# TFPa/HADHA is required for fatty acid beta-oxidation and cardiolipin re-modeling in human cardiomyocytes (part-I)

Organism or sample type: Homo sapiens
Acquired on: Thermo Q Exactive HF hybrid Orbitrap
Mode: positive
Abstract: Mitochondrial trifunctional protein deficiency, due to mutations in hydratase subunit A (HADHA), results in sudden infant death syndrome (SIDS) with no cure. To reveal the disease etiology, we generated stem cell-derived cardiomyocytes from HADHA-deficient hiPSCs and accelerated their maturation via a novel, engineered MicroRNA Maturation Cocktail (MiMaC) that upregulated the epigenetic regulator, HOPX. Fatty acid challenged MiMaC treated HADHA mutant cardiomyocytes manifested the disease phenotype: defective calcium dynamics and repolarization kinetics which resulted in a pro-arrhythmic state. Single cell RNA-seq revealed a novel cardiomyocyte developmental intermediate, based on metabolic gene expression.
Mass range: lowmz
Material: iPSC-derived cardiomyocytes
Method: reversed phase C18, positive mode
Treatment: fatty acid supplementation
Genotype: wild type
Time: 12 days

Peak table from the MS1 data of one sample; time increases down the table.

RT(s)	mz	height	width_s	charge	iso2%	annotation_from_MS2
205	436.3417	2.0e7	3	1	5
205	413.2659	4.1e7	3	1	4
205	803.5430	1.6e7	2	1	15
205	492.4044	9.2e6	3	1	6
205	435.3214	3.3e6	3	1	5
205	464.3732	2.8e6	3	1	-
208	338.3416	5.5e6	3	1	-
211	149.0233	1.5e7	3	-	-	C8H5O3+
211	141.0004	2.7e6	25	-	-
213	517.4727	3.2e6	3	1	-	C33H61N2O2+
214	149.0233	1.6e7	4	-	-	C8H5O3+
214	301.1410	8.7e6	11	1	-
216	312.3259	6.2e6	3	1	3	C20H42NO+
218	149.0233	2.1e7	3	-	-	C8H5O3+
219	338.3416	3.5e7	3	1	3	C22H43NO [M+H]+
219	360.3235	7.7e6	3	1	3
219	675.6763	4.0e6	2	1	11	C44H87N2O2+
224	531.4882	4.2e6	3	1	-	C34H63N2O2+
224	163.1328	2.9e6	34	-	-
227	519.4883	6.6e6	3	1	7	C33H63N2O2+
230	812.5435	3.1e6	3	1	14	C44H79NO10P+
232	141.0004	2.9e6	31	-	-
233	149.0233	1.9e7	14	1	1	C8H5O3+
233	186.0581	9.0e6	49	-	-
233	279.1590	2.9e7	88	1	-	C16H23O4+
233	337.2736	9.2e6	3	1	3	C21H37O3+
233	788.5435	6.8e6	3	1	14	C42H79NO10P+
233	205.0859	5.2e6	89	-	-	C12H13O3+
233	793.4989	4.8e6	3	1	-	C42H75NaO10P+
233	771.5169	2.8e6	3	1	11	C42H75O10P [M+H]+
241	149.0233	1.7e7	3	-	-	C8H5O3+
245	149.0233	1.7e7	4	-	-	C8H5O3+
248	324.2168	3.2e6	44	1	-	C18H30NO4+
249	149.0233	1.6e7	2	-	-	C8H5O3+
250	701.5592	1.2e7	3	1	11	C39H78N2O6P+
250	814.5590	4.7e6	3	1	14	C44H81NO10P+
250	678.5069	3.3e6	3	1	9
250	361.2734	2.7e6	3	1	-
251	891.3541	8.7e6	4	1	19
252	869.3728	1.3e8	4	1	18
252	886.3990	6.2e7	4	1	19
252	956.4773	2.1e7	4	1	22
252	474.4150	1.3e7	3	1	5	DG 24:0, C27H52O5 [M+NH4]+
252	914.4302	9.0e6	5	1	19
252	970.4929	8.7e6	4	1	24
252	257.2109	3.9e6	3	1	-	C15H29O3+
252	439.3777	2.9e6	3	1	6
252	913.4100	2.8e6	4	-	-
252	479.3704	4.4e6	4	1	5
253	790.5588	1.5e7	3	1	12
253	339.2892	1.3e7	3	1	3	C21H39O3+
253	337.2734	1.2e7	3	1	3	C21H37O3+
253	773.5321	6.7e6	3	1	14
254	429.3724	8.3e6	3	1	6	C29H49O2+
254	795.5142	4.4e6	3	1	-
254	149.0233	1.8e7	4	-	-	C8H5O3+
256	728.5225	5.9e6	3	1	-	C40H75NO8P+
256	876.5595	1.0e7	3	1	15
256	599.5031	9.4e6	3	1	10
256	704.5225	5.5e6	7	1	11	C38H74NO8P [M+H]+
256	859.5331	4.0e6	3	1	13
257	881.5147	3.5e6	4	1	14
257	754.5379	3.2e7	3	1	11
258	547.5196	2.9e6	3	1	8	C35H67N2O2+
258	324.2168	3.2e6	23	-	-	C18H30NO4+
259	149.0233	1.8e7	4	-	-	C8H5O3+
260	907.5303	3.2e6	5	1	16	C47H81O13P [M+Na]+
260	902.5750	9.1e6	4	1	15	PI 38:5, C47H81O13P [M+NH4]+
260	689.5592	8.4e6	3	1	10
260	625.5188	7.7e6	4	1	11	C41H69O4+
260	885.5485	3.2e6	4	1	16	C47H81O13P [M+H]+
261	730.5381	4.2e7	3	1	11	C40H77NO8P+
262	830.5693	4.2e6	3	1	17
262	149.0233	1.8e7	6	-	-	C8H5O3+
263	163.1328	3.2e6	20	-	-
266	301.1409	4.4e6	13	1	2
267	719.5699	6.2e6	3	1	11	C39H79N2O7P [M+H]+
268	780.5535	1.8e7	4	1	-	C44H78NO8P [M+H]+
269	806.5693	4.3e7	4	1	15	C46H81NO8P+
269	828.5511	4.3e6	4	1	-	C46H80NO8P [M+Na]+
270	756.5535	2.5e7	6	1	13
273	149.0233	1.7e7	12	-	-	C8H5O3+
273	804.5511	6.6e6	4	1	-
274	782.5693	8.0e7	4	1	13
274	768.5534	2.5e6	4	1	11
274	447.3831	2.5e6	4	1	-	C29H51O3+
275	339.2892	8.4e6	3	1	4	C21H39O3+
275	792.5743	4.4e6	4	1	-	C42H83NO10P+
275	775.5470	2.6e6	4	1	13
276	726.5598	7.5e6	6	1	4
277	832.5849	4.0e6	4	1	18	C48H82NO8P [M+H]+
277	141.0003	3.1e6	24	-	-
277	764.5221	3.0e6	3	1	13	C43H75NO8P+
277	703.5750	6.4e8	4	1	10
277	730.5378	1.5e7	4	1	14	C40H77NO8P+
277	175.8904	6.6e6	4	2	-
277	175.8953	4.4e6	4	-	-
278	756.5532	5.1e7	4	1	11
278	176.1410	2.9e6	4	-	-
278	184.0733	3.5e6	4	1	-
